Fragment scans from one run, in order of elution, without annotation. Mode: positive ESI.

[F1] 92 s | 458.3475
89.0609 [4]; 119.0855 [3]; 121.0646 [11]; 133.0842 [11]; 165.0890 [10]; 177.1130 [4]; 209.1146 [8]; 247.2040 [5]; 291.2304 [9]; 315.1802 [59]; 400.3348 [3]; 400.3493 [7]; 441.3195 [74]; 458.3438 [100]

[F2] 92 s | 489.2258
59.0618 [23]; 105.0705 [36]; 119.0466 [16]; 195.1251 [9]; 237.0799 [10]; 392.3561 [4]; 489.2260 [100]

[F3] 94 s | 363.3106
59.0629 [26]; 89.0610 [45]; 135.0752 [8]; 195.0384 [100]; 200.9821 [10]; 251.0494 [97]; 256.9457 [33]; 259.0381 [33]

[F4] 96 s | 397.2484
59.0627 [81]; 83.0520 [4]; 119.0890 [8]; 133.0702 [5]; 135.0804 [19]; 149.0239 [20]; 150.0244 [14]; 165.0954 [4]; 207.1000 [28]; 216.9489 [18]; 256.9602 [8]; 256.9711 [4]; 263.1303 [18]; 271.1541 [20]; 274.9781 [22]; 277.0269 [18]; 380.3105 [12]; 397.2480 [100]

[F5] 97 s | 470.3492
59.0633 [4]; 89.0606 [28]; 133.0850 [25]; 134.0891 [12]; 135.0925 [4]; 155.0977 [17]; 177.1089 [12]; 177.1210 [10]; 179.1204 [7]; 239.1434 [5]; 243.1507 [8]; 283.1638 [9]; 283.1761 [23]; 284.1765 [37]; 285.1806 [55]; 362.2210 [44]; 370.7341 [33]; 453.3738 [39]; 470.3519 [100]

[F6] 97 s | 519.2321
59.0621 [7]; 104.1075 [20]; 105.1102 [5]; 146.9809 [9]; 313.2769 [5]; 314.2797 [12]; 459.2298 [6]; 459.2456 [40]; 460.2567 [100]; 519.2314 [40]

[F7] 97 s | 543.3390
59.0623 [24]; 129.1010 [3]; 215.1211 [4]; 283.2611 [7]; 543.3406 [100]

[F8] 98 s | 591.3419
59.0624 [11]; 195.0335 [19]; 253.0863 [5]; 397.2454 [3]; 397.2595 [1]; 478.0508 [16]; 484.1884 [1]; 531.1973 [17]; 533.3261 [9]; 533.3550 [32]; 591.3403 [100]

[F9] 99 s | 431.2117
95.0263 [2]; 116.9669 [3]; 140.9855 [3]; 149.0653 [1]; 161.0710 [2]; 161.0957 [3]; 195.0333 [13]; 225.0432 [10]; 225.0658 [3]; 233.1061 [2]; 237.0824 [17]; 251.1209 [1]; 281.1301 [1]; 337.1931 [1]; 371.1741 [3]; 371.1859 [1]; 373.2140 [2]; 431.2104 [100]

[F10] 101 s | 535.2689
59.0629 [21]; 195.0362 [2]; 229.0031 [1]; 341.2717 [1]; 414.9520 [1]; 473.1676 [1]; 475.2228 [1]; 476.2260 [3]; 477.2086 [1]; 494.1453 [1]; 500.1249 [1]; 533.5582 [1]; 535.2697 [100]

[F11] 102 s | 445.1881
57.0719 [1]; 59.0619 [2]; 85.0264 [2]; 85.0358 [6]; 215.1409 [4]; 223.0527 [7]; 240.1081 [1]; 271.2019 [3]; 279.1117 [4]; 321.2149 [1]; 335.1701 [7]; 389.1259 [26]; 389.1429 [22]; 445.1889 [100]

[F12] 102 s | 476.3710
120.9685 [3]; 194.9991 [3]; 201.1745 [3]; 313.2666 [8]; 313.2819 [5]; 353.2752 [6]; 364.1756 [6]; 415.2193 [28]; 433.2314 [78]; 459.2806 [8]; 476.3723 [100]

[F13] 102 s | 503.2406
59.0615 [25]; 105.0678 [10]; 119.0475 [3]; 119.0875 [21]; 195.0382 [7]; 249.1157 [5]; 340.2926 [8]; 397.1557 [4]; 459.2458 [2]; 503.2467 [100]

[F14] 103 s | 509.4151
59.0613 [15]; 229.0000 [13]; 293.1811 [8]; 315.0789 [5]; 315.1591 [46]; 436.1751 [19]; 449.1913 [29]; 468.1749 [55]; 468.1961 [10]; 509.4122 [100]

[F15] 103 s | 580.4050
149.0939 [6]; 184.0722 [19]; 457.2081 [4]; 475.2231 [7]; 497.0900 [11]; 504.3444 [7]; 518.2459 [4]; 522.3546 [100]; 531.2612 [6]; 531.2799 [7]; 539.1356 [11]; 550.1482 [7]; 580.4089 [10]

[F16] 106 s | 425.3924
89.0608 [24]; 90.0643 [4]; 133.0862 [30]; 134.0894 [12]; 177.1117 [8]; 178.1164 [5]; 239.1481 [100]; 240.1529 [78]; 408.3406 [73]

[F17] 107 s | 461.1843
244.9975 [54]; 271.1995 [15]; 281.1838 [8]; 321.0327 [12]; 343.1955 [6]; 359.1324 [9]; 400.9588 [9]; 401.1326 [14]; 401.1448 [29]; 419.1438 [5]; 433.1519 [28]; 433.1599 [9]; 461.1776 [100]

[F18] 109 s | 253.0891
59.0631 [41]; 116.9677 [67]; 134.9784 [6]; 195.0360 [100]; 253.0877 [7]

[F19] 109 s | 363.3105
89.0621 [19]; 133.0859 [33]; 180.1766 [4]; 195.1217 [100]; 201.0421 [20]

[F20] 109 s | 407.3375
57.0718 [5]; 89.0603 [10]; 133.0851 [12]; 224.0629 [26]; 226.0362 [21]; 239.1462 [26]; 281.0541 [6]; 319.2756 [12]; 334.3171 [12]; 347.1877 [38]; 372.1821 [26]; 407.3404 [100]

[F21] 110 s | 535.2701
59.0628 [23]; 119.0851 [3]; 229.0058 [1]; 341.2676 [16]; 435.1677 [4]; 475.0095 [3]; 477.2113 [2]; 518.2529 [7]; 518.2717 [2]; 518.2974 [2]; 535.2681 [100]

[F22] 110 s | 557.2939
59.0621 [7]; 116.9675 [7]; 119.0850 [10]; 195.0354 [100]; 219.1765 [9]; 356.0749 [12]; 371.2189 [5]; 421.2082 [10]; 499.2049 [6]

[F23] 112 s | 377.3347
59.0629 [32]; 98.9762 [3]; 195.1265 [4]; 214.9523 [5]; 256.9656 [57]; 274.9745 [17]; 292.9981 [6]; 316.9837 [4]; 377.3309 [100]

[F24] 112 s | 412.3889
59.0629 [100]; 60.0643 [5]; 217.0202 [29]; 218.0237 [24]; 232.9785 [8]; 250.9893 [5]; 292.9908 [7]; 374.2968 [6]; 395.3260 [9]; 412.3844 [97]

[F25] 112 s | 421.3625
59.0639 [34]; 172.9580 [2]; 195.0382 [2]; 257.0009 [15]; 257.0161 [2]; 275.0183 [13]; 300.9926 [4]; 320.2010 [8]; 321.1505 [9]; 361.2424 [4]; 421.3588 [100]

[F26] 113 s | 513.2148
195.0363 [14]; 457.1509 [100]; 513.2147 [38]

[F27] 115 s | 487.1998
195.0366 [4]; 217.0111 [5]; 219.0532 [19]; 232.9832 [5]; 353.1319 [12]; 445.0172 [4]; 487.1978 [100]

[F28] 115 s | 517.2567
105.0717 [6]; 119.0452 [3]; 119.0821 [35]; 131.0107 [11]; 133.0613 [7]; 161.0190 [4]; 249.1135 [7]; 263.1316 [3]; 457.2793 [18]; 458.2895 [45]; 458.3132 [7]; 466.0448 [28]; 466.0653 [7]; 517.2574 [100]

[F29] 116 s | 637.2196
59.0628 [18]; 637.2142 [100]

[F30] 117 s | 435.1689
117.0106 [12]; 129.0063 [3]; 147.0205 [12]; 159.0193 [5]; 165.0310 [27]; 183.0401 [32]; 195.0443 [4]; 229.0024 [65]; 285.0593 [3]; 314.9899 [4]; 361.1036 [5]; 379.1152 [16]; 417.1544 [5]; 435.1706 [100]

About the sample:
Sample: run type: pooled QC; method: positive ion mode
Study: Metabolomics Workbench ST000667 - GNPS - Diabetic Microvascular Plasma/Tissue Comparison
